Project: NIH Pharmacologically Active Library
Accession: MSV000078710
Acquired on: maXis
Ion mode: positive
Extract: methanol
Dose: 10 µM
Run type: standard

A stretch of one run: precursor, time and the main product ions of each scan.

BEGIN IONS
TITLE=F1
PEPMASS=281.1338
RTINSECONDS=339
95.0853 62
107.0830 41
133.0643 100
140.9879 40
149.0160 37
175.9528 35
180.9513 55
183.1589 35
196.1099 44
212.0795 36
225.1086 33
239.1013 36
240.1242 50
250.8513 54
END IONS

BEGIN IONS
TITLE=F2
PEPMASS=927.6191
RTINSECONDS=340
139.0144 6
239.0767 6
370.0953 6
407.1886 9
408.6921 6
409.8477 7
413.1667 6
413.2278 100
413.2689 8
414.2263 31
415.2347 10
537.3895 15
663.6006 8
924.0156 10
END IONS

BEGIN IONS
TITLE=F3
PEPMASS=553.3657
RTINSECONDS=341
55.9221 28
78.9510 39
79.1014 27
112.0285 27
133.9569 27
233.0926 69
237.1631 25
289.1544 100
290.1476 32
303.2463 26
313.1728 30
365.8075 30
391.1750 28
508.1950 32
END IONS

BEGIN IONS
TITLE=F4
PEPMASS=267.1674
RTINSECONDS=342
59.9915 11
98.9135 13
98.9833 100
116.9920 11
124.9918 9
125.0132 9
130.0760 9
138.0397 10
154.9491 9
173.0106 11
176.0714 8
195.0971 8
217.0531 10
238.1510 8
END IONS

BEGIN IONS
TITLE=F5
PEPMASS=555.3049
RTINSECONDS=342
79.9676 25
119.9588 27
172.0407 28
174.8823 30
177.0367 41
187.0990 30
194.9081 27
263.0411 27
289.1502 100
312.2862 26
328.6610 36
331.2062 26
407.9395 27
412.1756 27
END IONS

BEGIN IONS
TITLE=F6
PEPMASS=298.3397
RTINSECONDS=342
64.0461 64
98.9888 90
120.0766 60
122.0014 71
156.1680 100
158.1868 76
178.1268 76
184.1945 62
184.8596 90
186.2234 88
202.1093 64
223.0942 62
283.3490 69
287.1611 78
END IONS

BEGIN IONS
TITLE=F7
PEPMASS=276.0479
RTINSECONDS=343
95.0484 38
123.0441 100
126.0265 39
127.9780 39
128.0185 40
135.0765 40
141.0137 46
141.0327 43
149.0137 50
154.0154 77
156.0128 97
188.1404 38
229.9661 40
262.1477 43
END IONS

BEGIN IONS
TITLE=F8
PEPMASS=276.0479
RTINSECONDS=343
64.8884 43
113.0610 50
118.9668 38
123.0440 41
124.9985 39
134.9447 45
149.0234 46
152.9487 39
154.0134 100
186.1337 47
198.1364 57
199.9391 81
200.1052 41
230.9118 39
END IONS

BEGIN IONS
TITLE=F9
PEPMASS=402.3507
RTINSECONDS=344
156.9425 25
189.0780 27
193.9478 24
197.0312 26
228.8717 24
237.1568 25
241.9378 29
272.1312 26
283.2580 100
284.2664 96
285.2769 31
298.8706 24
359.9193 24
402.3548 30
END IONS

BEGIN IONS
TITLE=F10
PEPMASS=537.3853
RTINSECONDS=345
127.0362 70
179.9911 86
252.0409 71
290.8831 95
297.2451 78
324.1874 88
338.6844 100
394.1841 90
399.8473 100
400.3091 73
449.9281 80
459.2130 81
459.4007 78
504.0929 73
END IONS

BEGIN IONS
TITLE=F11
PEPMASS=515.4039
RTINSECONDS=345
115.0253 34
143.0135 100
184.1107 38
193.1364 33
222.8652 33
251.1159 32
262.0992 34
321.8050 43
324.0333 54
338.2194 38
347.2321 38
370.3744 39
409.1906 38
427.0977 36
END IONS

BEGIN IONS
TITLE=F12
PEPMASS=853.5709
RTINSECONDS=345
176.1374 53
260.1694 57
261.1334 47
268.0097 55
389.2481 47
410.3792 50
522.8727 50
523.9429 46
531.3633 55
538.4016 100
571.6628 54
626.6831 49
655.9717 54
807.9554 53
END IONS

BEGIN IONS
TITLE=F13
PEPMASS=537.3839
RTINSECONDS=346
123.0987 22
206.0730 24
214.1247 23
249.1485 24
270.3073 22
323.2170 22
411.9008 20
433.9243 24
450.2027 20
481.7607 25
485.2313 24
492.2585 20
528.8384 24
537.3879 100
END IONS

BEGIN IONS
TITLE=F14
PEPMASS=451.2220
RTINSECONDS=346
213.9995 100
224.0316 100
228.1647 59
229.9359 87
240.1733 73
251.1191 78
266.1881 62
319.1470 94
323.2242 59
324.8580 78
327.2228 79
342.2358 79
420.0685 78
423.2646 60
END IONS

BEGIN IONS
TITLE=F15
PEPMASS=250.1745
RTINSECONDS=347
105.0800 52
119.0775 47
138.0514 53
148.1088 49
156.0436 51
157.0971 49
161.0913 55
162.1262 46
187.1098 53
188.1158 44
200.1418 47
218.1129 54
223.1312 55
248.1613 100
END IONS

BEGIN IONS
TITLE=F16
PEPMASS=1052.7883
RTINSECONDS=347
114.1046 12
249.2019 13
478.9775 10
537.3947 100
538.3863 20
539.4008 32
599.7098 10
623.6127 10
687.1289 10
709.0577 10
770.7430 15
799.4803 11
813.1349 10
867.6957 13
END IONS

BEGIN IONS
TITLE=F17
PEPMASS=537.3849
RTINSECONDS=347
166.9618 16
257.0935 16
302.0655 17
309.2302 16
331.2316 21
338.8934 18
354.8472 16
369.2110 16
375.7027 17
377.9823 16
398.6942 16
443.9575 21
535.3259 18
537.3903 100
END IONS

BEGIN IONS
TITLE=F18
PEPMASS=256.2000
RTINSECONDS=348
156.0786 28
157.0897 24
158.0967 26
167.9148 23
170.0996 26
171.1033 100
172.1075 76
173.1258 23
185.1129 59
195.1055 27
198.1588 30
200.1109 23
212.1452 34
254.1943 23
END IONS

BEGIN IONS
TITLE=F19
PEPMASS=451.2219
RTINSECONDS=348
108.0428 54
160.1303 59
214.9148 42
243.1158 52
245.1310 39
250.1172 38
270.8391 37
294.0864 70
328.9751 42
346.2205 40
354.0154 54
374.1919 46
384.1289 39
451.2236 100
END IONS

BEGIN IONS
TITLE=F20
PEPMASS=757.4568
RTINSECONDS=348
230.1094 21
340.9999 21
357.9171 24
407.1795 41
419.2150 22
449.8651 28
506.9932 23
515.3046 27
537.3484 22
564.7552 27
576.4128 25
667.3997 22
719.6870 23
757.4678 100
END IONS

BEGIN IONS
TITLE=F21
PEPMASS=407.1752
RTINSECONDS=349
100.0292 80
135.0834 89
174.1408 90
178.8954 85
190.0811 80
194.9303 100
199.1491 79
227.0387 90
231.0994 93
233.1068 79
251.1191 77
259.9962 82
263.0443 79
291.0428 80
END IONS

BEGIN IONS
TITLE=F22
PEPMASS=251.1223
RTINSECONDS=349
95.0852 19
98.9747 23
105.0698 50
110.0569 18
111.9842 22
117.9941 24
130.9447 22
133.0639 100
133.1059 24
134.0644 30
158.0141 23
209.1042 23
224.1418 16
249.2302 20
END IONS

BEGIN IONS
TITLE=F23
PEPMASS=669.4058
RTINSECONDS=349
109.0673 19
199.0901 16
336.1472 15
385.1711 20
408.1567 22
408.1882 14
435.2065 16
466.8238 19
472.7903 15
537.4088 15
538.3876 14
604.3592 18
636.9896 16
669.4122 100
END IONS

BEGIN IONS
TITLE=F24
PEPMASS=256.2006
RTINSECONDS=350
124.8628 44
135.0834 40
156.0735 41
170.0953 45
171.0968 100
172.1114 59
175.8918 55
184.1173 62
198.9048 49
201.9282 38
212.1312 43
238.1428 47
239.0210 41
256.2037 69
END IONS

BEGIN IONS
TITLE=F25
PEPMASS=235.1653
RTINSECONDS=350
107.0490 27
119.0835 24
120.0876 18
123.0464 20
131.0860 36
132.0929 17
135.0465 20
135.0817 20
135.9560 19
147.0837 16
149.0957 26
163.0729 45
179.1054 100
180.1082 19
END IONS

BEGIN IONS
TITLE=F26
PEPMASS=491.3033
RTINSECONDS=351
115.0550 19
138.0632 18
208.0896 18
229.1762 20
257.1491 100
258.1548 21
263.1091 20
265.2993 19
272.1544 18
275.1616 23
276.1603 19
281.1550 18
327.9003 20
380.7333 22
END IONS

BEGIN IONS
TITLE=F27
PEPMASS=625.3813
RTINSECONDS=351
112.0601 79
192.0897 72
199.0914 79
303.1216 100
354.9186 72
355.2299 72
365.1798 83
376.2432 69
387.2374 77
401.0706 68
501.1930 68
538.4068 76
538.6285 69
541.3342 77
END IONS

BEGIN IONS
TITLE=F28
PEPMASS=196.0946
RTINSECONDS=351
64.8900 32
121.0295 37
135.0326 41
146.0692 41
147.0764 44
147.9806 38
155.0682 52
164.0709 45
170.0832 36
174.9762 47
175.0738 100
190.0785 56
191.1227 36
192.9762 36
END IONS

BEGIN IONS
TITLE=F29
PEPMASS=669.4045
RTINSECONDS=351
220.1874 44
286.2210 49
349.0857 55
395.9173 43
399.7761 42
403.2219 46
403.6737 45
405.0786 43
419.2329 44
494.9475 44
501.7635 46
537.3876 100
538.3837 67
553.4323 48
END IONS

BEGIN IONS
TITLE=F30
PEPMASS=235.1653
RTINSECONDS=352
46.9146 12
103.0497 14
107.0527 26
107.9291 11
133.0853 13
135.0488 13
135.0812 17
137.0943 11
138.0070 12
149.1329 15
163.0735 16
179.1053 100
180.1074 14
235.1688 31
END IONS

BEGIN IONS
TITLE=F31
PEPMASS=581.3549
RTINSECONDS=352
145.1013 70
155.0766 100
156.0786 95
163.0298 80
192.0649 67
213.1125 78
229.0376 89
267.9383 83
271.1505 80
301.1469 69
335.9614 70
345.1549 88
385.3237 75
449.8864 67
END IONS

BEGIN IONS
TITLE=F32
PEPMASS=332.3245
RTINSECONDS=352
59.9978 20
91.0542 41
92.0549 21
101.0251 28
103.0537 22
121.0755 19
133.0623 22
183.0834 21
225.1205 19
238.0805 22
239.8805 20
240.2684 100
242.1176 20
278.0637 23
END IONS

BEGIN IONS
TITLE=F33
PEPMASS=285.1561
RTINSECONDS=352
78.0270 9
94.9514 10
95.0502 26
105.0699 13
119.0850 15
133.0761 9
147.1188 31
171.0866 14
172.8955 10
173.0358 100
174.0407 33
185.1199 14
199.1408 9
265.1308 10
END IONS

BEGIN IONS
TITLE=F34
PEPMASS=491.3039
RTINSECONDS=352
75.9280 71
155.0384 100
198.1701 82
211.1326 72
213.0254 85
213.9735 78
257.1447 68
267.2936 69
275.1605 86
338.2380 71
369.1424 74
369.8961 69
402.1595 77
489.3354 69
END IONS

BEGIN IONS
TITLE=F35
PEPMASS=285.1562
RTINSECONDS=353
91.0113 19
91.0663 21
95.0455 28
95.0631 22
97.0055 19
105.0689 18
117.0855 20
133.0981 18
147.1165 41
155.0209 18
159.1193 19
173.0358 100
185.1131 47
226.1586 18
END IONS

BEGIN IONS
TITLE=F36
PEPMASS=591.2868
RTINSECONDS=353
170.9693 23
251.1380 22
285.1845 16
297.1765 17
307.1456 100
308.1512 18
309.1705 24
315.1734 18
354.1488 18
355.2296 20
401.1578 19
404.2493 17
504.3343 18
541.3383 26
END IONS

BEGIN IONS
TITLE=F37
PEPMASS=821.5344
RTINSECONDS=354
175.9604 9
306.2238 7
310.2704 8
329.0616 10
367.8467 9
483.8555 9
494.1148 8
537.3924 100
538.3982 61
539.3981 24
641.0246 8
691.6807 9
711.3916 9
761.9765 8
END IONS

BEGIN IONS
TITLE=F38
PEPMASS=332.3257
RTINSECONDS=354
98.9590 16
121.0675 29
123.0390 19
127.0149 17
127.0317 22
134.0974 18
149.0940 19
187.0087 17
202.1573 16
219.0405 100
220.0469 43
252.8410 20
293.1143 16
332.3267 19
END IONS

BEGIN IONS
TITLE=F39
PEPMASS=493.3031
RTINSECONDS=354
66.9210 82
111.0404 93
142.0587 75
182.9916 80
287.1476 89
324.2268 74
326.1866 72
398.3523 100
407.1719 87
408.8118 75
423.1458 82
428.8148 80
437.2475 87
471.1729 72
END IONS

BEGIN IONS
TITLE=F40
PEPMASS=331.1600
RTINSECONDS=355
71.9507 43
91.0551 42
109.0319 42
112.9953 50
121.0672 50
127.0108 42
128.9886 47
149.0990 79
150.0993 43
150.9735 42
219.0445 90
240.2646 100
283.9086 45
328.2965 43
END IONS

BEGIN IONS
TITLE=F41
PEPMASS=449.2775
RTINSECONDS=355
126.9958 13
127.0373 13
156.0784 12
209.9915 14
236.9851 15
245.0965 16
262.1508 17
311.2879 12
351.2828 12
365.8186 12
385.1709 14
387.2206 13
447.2764 13
449.2840 100
END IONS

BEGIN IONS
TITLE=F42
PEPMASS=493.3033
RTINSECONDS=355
106.0227 100
119.0819 59
122.0915 72
142.0580 65
156.0709 71
157.0771 66
171.0526 59
176.0713 62
185.9355 82
241.0686 85
266.8997 68
270.1973 85
392.8258 62
483.7416 62
END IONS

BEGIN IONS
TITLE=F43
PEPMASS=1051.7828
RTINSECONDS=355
126.0287 6
126.8927 6
277.7680 6
369.2108 13
401.1618 6
462.1779 7
494.7787 7
522.0902 6
537.3912 100
538.2657 7
538.3964 37
539.4092 8
540.4028 9
943.9550 6
END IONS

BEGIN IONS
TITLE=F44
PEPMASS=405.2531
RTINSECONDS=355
77.0262 19
100.9850 20
133.0657 64
134.0679 23
159.0289 23
173.0838 26
198.9693 20
208.0635 21
226.1128 24
281.7663 21
283.2885 21
349.2675 19
393.9865 20
405.2522 100
END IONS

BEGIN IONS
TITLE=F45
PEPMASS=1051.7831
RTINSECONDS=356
118.9776 7
123.9414 5
129.0535 10
183.1100 5
407.1730 5
410.0807 4
436.9935 5
472.5562 5
537.3160 5
537.3923 100
538.3946 23
539.4028 17
540.3925 13
702.7379 5
END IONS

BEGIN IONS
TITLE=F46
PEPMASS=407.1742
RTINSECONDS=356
100.1167 42
133.0667 100
134.0651 49
135.1180 45
192.9400 72
202.1148 62
229.9327 58
231.0811 45
290.7710 49
308.0899 40
319.1255 64
323.2282 55
333.1612 40
367.1788 43
END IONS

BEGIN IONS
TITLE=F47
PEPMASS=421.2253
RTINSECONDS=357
131.0767 24
146.9242 32
146.9837 76
154.9639 27
157.0846 24
202.1092 27
203.0441 37
203.1036 23
221.0540 62
230.8150 23
247.0510 23
321.1406 100
418.0270 27
421.2296 57
END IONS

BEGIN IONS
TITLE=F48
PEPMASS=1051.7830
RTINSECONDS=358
77.0315 9
368.3087 9
403.7172 7
411.9168 7
512.5608 10
517.1584 7
527.6762 8
533.1725 8
537.3915 100
538.3983 41
539.3912 13
540.3954 12
543.1226 8
699.7023 9
END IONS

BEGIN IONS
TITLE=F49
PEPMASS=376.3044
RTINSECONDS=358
56.9598 51
95.0852 100
101.0210 37
102.0895 67
103.0981 39
123.1185 42
145.0436 40
155.0482 43
165.9499 36
184.1647 36
185.1167 34
208.2100 37
302.2043 33
311.2960 67
END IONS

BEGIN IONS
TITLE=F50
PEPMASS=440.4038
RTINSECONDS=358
102.0016 7
102.0905 19
123.1171 10
153.1333 6
279.3360 7
283.2628 100
284.2654 18
300.2885 27
312.1207 7
332.3734 7
340.3181 79
341.3235 18
342.3536 7
440.4097 22
END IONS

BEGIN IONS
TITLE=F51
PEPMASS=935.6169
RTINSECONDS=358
65.0584 10
221.0587 19
321.1410 29
321.2589 8
322.1436 8
341.0217 7
381.7057 8
415.2522 7
419.1815 11
420.1898 8
421.2333 100
422.2303 28
423.2311 10
537.3975 7
END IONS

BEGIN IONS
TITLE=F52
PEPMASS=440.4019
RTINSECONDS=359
95.0853 5
102.0894 21
103.0941 4
109.1003 4
123.1159 5
128.1051 6
282.2712 4
283.2611 100
284.0530 4
284.2654 25
285.2731 4
300.2879 13
340.3190 71
341.3230 29
END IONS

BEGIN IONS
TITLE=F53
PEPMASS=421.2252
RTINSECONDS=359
63.0829 27
146.9795 100
147.9809 23
152.0737 24
158.0942 23
159.9666 24
199.0929 23
200.1729 24
206.0959 32
221.0525 39
316.2876 27
321.1385 50
388.2908 26
419.1849 26
END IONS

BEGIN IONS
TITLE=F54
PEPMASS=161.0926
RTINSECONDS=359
91.0623 24
93.0717 22
101.9454 23
103.0598 37
105.0695 23
115.0524 49
121.0676 22
122.0718 26
128.0606 38
131.0496 75
132.0448 22
145.0642 62
146.0737 100
147.0474 23
END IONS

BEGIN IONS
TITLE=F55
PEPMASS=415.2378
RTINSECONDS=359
110.9755 59
132.0814 41
134.0652 48
135.0835 45
161.1166 42
164.9771 50
179.1111 45
228.8869 45
270.9800 43
284.2510 42
289.1241 44
308.2159 46
313.1783 100
385.1634 48
END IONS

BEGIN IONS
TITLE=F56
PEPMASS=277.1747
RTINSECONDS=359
123.0420 34
129.0703 44
144.0912 45
159.0778 47
159.1178 69
177.0964 55
179.1042 76
180.1124 29
210.1417 30
217.1557 49
219.1378 42
221.1130 40
235.1659 100
236.1721 43
END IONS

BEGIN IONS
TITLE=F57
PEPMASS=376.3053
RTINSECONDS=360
102.0886 60
102.1082 22
123.1150 55
133.1013 28
140.1430 22
147.8691 26
156.0959 24
219.0988 24
285.1981 27
311.2927 100
328.3148 31
368.3497 81
369.0848 25
369.3535 24
END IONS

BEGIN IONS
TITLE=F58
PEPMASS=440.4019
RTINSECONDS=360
102.0894 22
261.0981 9
267.9641 10
280.0450 9
283.2610 57
284.2752 24
285.2643 19
300.2860 16
321.1341 12
340.3177 100
340.3665 9
341.3228 20
383.8284 11
440.4072 10
END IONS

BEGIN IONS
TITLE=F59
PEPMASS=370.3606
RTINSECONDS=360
100.1127 43
101.1186 20
101.9513 18
142.1599 100
149.0574 15
162.1262 15
202.1829 48
203.1780 14
253.8991 12
272.0753 13
310.2879 15
324.3224 30
352.2497 18
370.3644 21
END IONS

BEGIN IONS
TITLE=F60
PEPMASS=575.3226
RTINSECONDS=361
123.0192 28
125.1276 28
156.0784 27
168.9427 26
195.8372 38
213.9849 22
227.0835 25
243.1311 25
295.1044 32
299.1590 100
300.1647 62
346.1055 25
454.8006 24
532.3731 22
END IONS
